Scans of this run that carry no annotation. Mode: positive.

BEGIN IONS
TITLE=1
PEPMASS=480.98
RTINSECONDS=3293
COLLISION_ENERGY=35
438.00 33
439.22 18
440.01 100
440.99 17
455.76 4
456.79 4
457.57 14
END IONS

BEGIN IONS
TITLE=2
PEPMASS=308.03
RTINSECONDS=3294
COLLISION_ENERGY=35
175.03 14
202.01 27
208.12 10
209.22 9
244.01 100
245.03 24
265.89 62
266.98 16
280.01 79
281.13 13
END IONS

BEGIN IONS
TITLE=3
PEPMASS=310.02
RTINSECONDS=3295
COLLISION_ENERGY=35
202.00 13
204.10 26
244.04 33
245.06 21
246.01 79
267.82 84
268.95 16
281.31 22
282.09 100
283.15 16
END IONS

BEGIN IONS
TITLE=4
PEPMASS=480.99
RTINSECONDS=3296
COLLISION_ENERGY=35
438.14 56
439.37 23
440.10 100
441.00 9
455.63 8
456.77 4
457.61 13
END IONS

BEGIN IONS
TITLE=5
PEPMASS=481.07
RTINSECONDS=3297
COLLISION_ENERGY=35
438.97 13
439.97 100
440.96 14
456.14 3
456.89 4
457.55 15
END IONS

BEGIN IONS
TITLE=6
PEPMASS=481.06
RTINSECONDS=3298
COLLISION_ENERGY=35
439.00 13
439.97 100
440.97 16
456.88 5
457.68 14
END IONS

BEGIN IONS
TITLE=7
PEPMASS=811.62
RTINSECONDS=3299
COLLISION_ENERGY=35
437.95 6
666.22 8
680.06 44
680.86 7
722.59 9
736.59 100
737.56 26
788.06 19
788.94 5
801.72 9
END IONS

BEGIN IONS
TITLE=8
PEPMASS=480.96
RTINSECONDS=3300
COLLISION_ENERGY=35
438.07 11
439.22 18
440.01 100
441.08 15
456.74 4
457.53 17
END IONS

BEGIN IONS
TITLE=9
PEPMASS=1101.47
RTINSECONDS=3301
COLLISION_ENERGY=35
485.35 14
486.30 9
607.34 10
647.35 22
665.31 100
666.27 13
892.39 15
1043.40 36
1083.54 25
1084.51 8
END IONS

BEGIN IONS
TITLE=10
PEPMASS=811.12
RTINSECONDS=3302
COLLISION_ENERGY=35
666.11 11
679.83 25
680.51 28
722.67 13
736.62 100
737.53 21
787.86 10
788.57 11
793.19 7
794.10 5
END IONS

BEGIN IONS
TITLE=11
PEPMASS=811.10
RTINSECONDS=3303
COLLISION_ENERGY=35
437.96 11
666.10 16
679.85 44
680.48 44
722.66 22
736.37 99
737.04 100
738.05 9
788.13 30
793.11 12
END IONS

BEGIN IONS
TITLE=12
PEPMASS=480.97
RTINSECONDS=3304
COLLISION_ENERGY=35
438.00 27
439.18 18
440.02 100
440.97 17
455.75 4
456.75 4
457.50 14
END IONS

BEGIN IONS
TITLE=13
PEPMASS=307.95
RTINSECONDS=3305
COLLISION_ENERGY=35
174.99 10
201.94 38
208.13 8
209.19 10
244.04 94
245.13 25
265.92 66
266.95 13
279.97 100
281.10 13
END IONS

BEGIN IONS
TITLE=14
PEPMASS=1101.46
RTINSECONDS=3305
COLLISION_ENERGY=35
485.36 12
486.32 11
607.32 10
647.33 22
665.29 100
666.27 15
892.34 13
1043.40 36
1083.52 22
1084.55 10
END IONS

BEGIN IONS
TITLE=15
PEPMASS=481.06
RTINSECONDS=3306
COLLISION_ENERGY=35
439.06 12
440.04 100
441.09 16
456.76 5
457.57 14
END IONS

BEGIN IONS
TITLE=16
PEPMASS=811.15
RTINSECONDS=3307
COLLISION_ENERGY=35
437.94 8
665.81 6
680.07 42
680.99 11
722.57 10
736.58 100
737.55 17
788.14 14
793.14 6
801.77 8
END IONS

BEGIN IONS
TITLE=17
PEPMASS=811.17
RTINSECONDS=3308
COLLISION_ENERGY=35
438.12 8
665.80 7
666.55 5
680.04 38
681.15 11
722.67 11
736.60 100
737.48 17
788.04 12
793.15 7
END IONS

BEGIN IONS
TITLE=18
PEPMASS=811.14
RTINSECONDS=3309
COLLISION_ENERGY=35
438.04 6
666.08 9
679.77 22
680.45 29
722.61 16
736.60 100
737.45 32
788.09 16
793.12 5
801.74 9
END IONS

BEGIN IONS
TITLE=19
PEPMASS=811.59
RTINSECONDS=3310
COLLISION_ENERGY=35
438.00 16
666.19 14
680.06 68
681.02 16
722.64 18
736.34 94
737.03 100
787.92 18
788.67 11
801.81 14
END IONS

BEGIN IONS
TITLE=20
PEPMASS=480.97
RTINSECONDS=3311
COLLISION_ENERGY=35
438.06 4
439.13 16
440.03 100
441.09 16
456.74 4
457.60 15
END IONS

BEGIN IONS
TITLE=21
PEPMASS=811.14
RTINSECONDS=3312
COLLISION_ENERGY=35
438.00 14
666.15 24
680.13 73
681.07 15
722.57 19
736.34 81
737.03 100
788.11 26
793.11 16
801.67 13
END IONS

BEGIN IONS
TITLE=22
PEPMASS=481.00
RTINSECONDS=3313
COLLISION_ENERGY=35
438.08 38
439.15 13
440.04 100
440.97 16
455.58 6
456.78 4
457.58 13
END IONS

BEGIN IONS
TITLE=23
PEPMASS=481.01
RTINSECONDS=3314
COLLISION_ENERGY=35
439.17 21
440.03 100
441.07 20
456.95 7
457.65 15
END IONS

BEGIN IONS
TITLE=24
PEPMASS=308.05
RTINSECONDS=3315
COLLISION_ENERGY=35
175.03 12
201.99 32
208.12 8
209.11 11
244.05 89
245.05 28
265.90 65
266.91 11
280.01 100
281.08 12
END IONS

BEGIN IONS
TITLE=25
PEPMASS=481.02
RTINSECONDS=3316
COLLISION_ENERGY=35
438.12 55
439.35 20
440.11 100
440.99 11
455.72 7
456.78 3
457.62 12
END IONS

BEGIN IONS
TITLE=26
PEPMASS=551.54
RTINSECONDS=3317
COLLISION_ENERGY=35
210.20 11
211.12 8
243.09 7
324.26 100
325.36 14
389.96 10
438.39 26
494.74 18
495.48 14
542.31 7
END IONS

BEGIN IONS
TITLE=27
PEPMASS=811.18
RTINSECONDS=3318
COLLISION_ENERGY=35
438.01 12
666.05 12
679.82 35
680.51 44
722.61 17
736.35 100
737.07 89
787.83 11
788.62 16
793.31 8
END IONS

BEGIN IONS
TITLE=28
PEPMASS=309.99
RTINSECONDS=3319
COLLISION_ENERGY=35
202.01 20
204.06 19
244.10 53
245.13 25
246.12 62
247.20 18
267.22 13
267.96 58
280.04 21
282.00 100
END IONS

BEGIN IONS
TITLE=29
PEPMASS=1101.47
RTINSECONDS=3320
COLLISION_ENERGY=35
485.32 13
486.21 9
607.29 8
647.26 20
665.25 100
666.34 26
892.37 16
1043.38 38
1083.54 23
1084.54 12
END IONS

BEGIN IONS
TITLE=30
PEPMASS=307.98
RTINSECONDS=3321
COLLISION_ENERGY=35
174.97 7
201.98 33
208.10 7
209.15 10
244.01 92
245.02 22
265.84 60
266.83 15
280.00 100
281.13 10
END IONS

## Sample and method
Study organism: Lotus japonicus
Instrument: LTQ-FT (Thermo Fisher Scientific)
Sample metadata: ecotype: B-129; tissue: leaf; organism: Lotus japonicus
Dataset: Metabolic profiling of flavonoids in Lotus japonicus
